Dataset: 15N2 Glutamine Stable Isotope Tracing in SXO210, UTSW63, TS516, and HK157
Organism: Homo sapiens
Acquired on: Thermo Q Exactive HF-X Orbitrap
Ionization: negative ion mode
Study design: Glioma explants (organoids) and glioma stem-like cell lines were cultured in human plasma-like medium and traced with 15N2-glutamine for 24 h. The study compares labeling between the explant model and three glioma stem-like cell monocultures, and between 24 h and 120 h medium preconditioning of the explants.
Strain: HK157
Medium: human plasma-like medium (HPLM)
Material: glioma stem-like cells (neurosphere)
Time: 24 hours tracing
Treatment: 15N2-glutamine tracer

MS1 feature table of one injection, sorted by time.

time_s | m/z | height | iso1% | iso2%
455 | 76.970 | 1.3e5 | - | -
455 | 252.039 | 1.2e5 | - | -
455 | 170.043 | 7.6e4 | - | -
455 | 202.998 | 7.2e4 | - | -
455 | 184.984 | 3.8e4 | - | -
456 | 80.917 | 7.2e5 | - | -
456 | 260.980 | 2.3e5 | - | -
456 | 270.967 | 2.1e5 | - | -
456 | 268.969 | 1.6e5 | - | -
456 | 172.830 | 1.4e5 | - | -
456 | 272.964 | 1.1e5 | - | -
456 | 181.037 | 7.8e4 | - | -
456 | 114.936 | 5.9e4 | - | -
456 | 182.021 | 5.8e4 | - | -
456 | 94.908 | 4.3e4 | - | -
457 | 268.801 | 2.5e5 | - | -
457 | 300.749 | 2.4e5 | - | -
457 | 270.798 | 1.5e5 | - | -
457 | 321.841 | 1.3e5 | - | -
457 | 216.970 | 1.3e5 | - | -
457 | 166.861 | 1.2e5 | - | -
457 | 140.072 | 8.2e4 | - | -
457 | 342.934 | 5.4e4 | - | -
457 | 209.011 | 4.8e4 | - | -
457 | 197.011 | 4.7e4 | - | -
458 | 284.775 | 4.5e5 | - | -
458 | 286.772 | 3.4e5 | - | -
458 | 170.833 | 3.0e5 | - | -
458 | 74.025 | 2.9e5 | - | -
458 | 302.746 | 2.6e5 | - | -
458 | 282.778 | 2.6e5 | - | -
458 | 150.887 | 2.5e5 | - | -
458 | 152.884 | 2.5e5 | - | -
458 | 231.011 | 2.4e5 | - | -
458 | 210.842 | 2.3e5 | - | -
458 | 169.030 | 2.3e5 | - | -
458 | 217.024 | 2.2e5 | - | -
458 | 168.836 | 2.1e5 | - | -
458 | 72.009 | 2.0e5 | - | -
458 | 316.723 | 1.8e5 | - | -
458 | 226.816 | 1.6e5 | - | -
458 | 298.752 | 1.5e5 | - | -
458 | 293.176 | 1.5e5 | - | -
458 | 154.881 | 1.5e5 | - | -
458 | 226.017 | 1.2e5 | - | -
458 | 288.769 | 1.1e5 | - | -
458 | 174.829 | 1.0e5 | - | -
458 | 318.721 | 1.0e5 | - | -
458 | 224.819 | 9.3e4 | - | -
458 | 136.892 | 9.0e4 | - | -
458 | 190.039 | 8.8e4 | - | -
458 | 101.062 | 8.8e4 | - | -
458 | 358.708 | 8.5e4 | - | -
458 | 314.726 | 8.3e4 | - | -
458 | 293.010 | 7.6e4 | - | -
458 | 168.977 | 7.3e4 | - | -
458 | 110.072 | 6.9e4 | - | -
458 | 242.790 | 6.8e4 | - | -
458 | 152.887 | 6.0e4 | - | -
458 | 110.940 | 6.0e4 | - | -
458 | 86.025 | 5.7e4 | - | -
458 | 228.813 | 5.5e4 | - | -
458 | 226.952 | 5.3e4 | - | -
458 | 212.839 | 4.9e4 | - | -
459 | 321.004 | 7.2e5 | - | -
459 | 361.008 | 6.3e5 | - | -
459 | 291.084 | 5.6e5 | - | -
459 | 94.018 | 5.2e5 | - | -
459 | 318.010 | 5.2e5 | - | -
459 | 80.965 | 4.2e5 | - | -
459 | 156.043 | 3.9e5 | - | -
459 | 181.016 | 3.3e5 | - | -
459 | 343.995 | 3.1e5 | - | -
459 | 282.034 | 2.8e5 | - | -
459 | 224.041 | 2.6e5 | - | -
459 | 133.989 | 2.6e5 | - | -
459 | 166.039 | 2.1e5 | - | -
459 | 176.961 | 1.8e5 | - | -
459 | 96.015 | 1.7e5 | - | -
459 | 368.993 | 1.6e5 | - | -
459 | 387.004 | 1.6e5 | - | -
459 | 360.011 | 1.5e5 | - | -
459 | 158.040 | 1.4e5 | - | -
459 | 168.858 | 1.3e5 | - | -
459 | 216.972 | 1.3e5 | - | -
459 | 347.103 | 1.3e5 | - | -
459 | 385.113 | 1.3e5 | - | -
459 | 464.981 | 1.2e5 | - | -
459 | 173.968 | 1.2e5 | - | -
459 | 171.031 | 1.1e5 | - | -
459 | 228.014 | 1.0e5 | - | -
459 | 127.015 | 1.0e5 | - | -
459 | 329.031 | 9.9e4 | - | -
459 | 137.036 | 8.9e4 | - | -
459 | 205.052 | 8.4e4 | - | -
459 | 326.065 | 8.0e4 | - | -
459 | 184.832 | 7.0e4 | - | -
459 | 248.054 | 6.4e4 | - | -
459 | 108.881 | 5.3e4 | - | -
460 | 128.892 | 7.6e5 | 11 | -
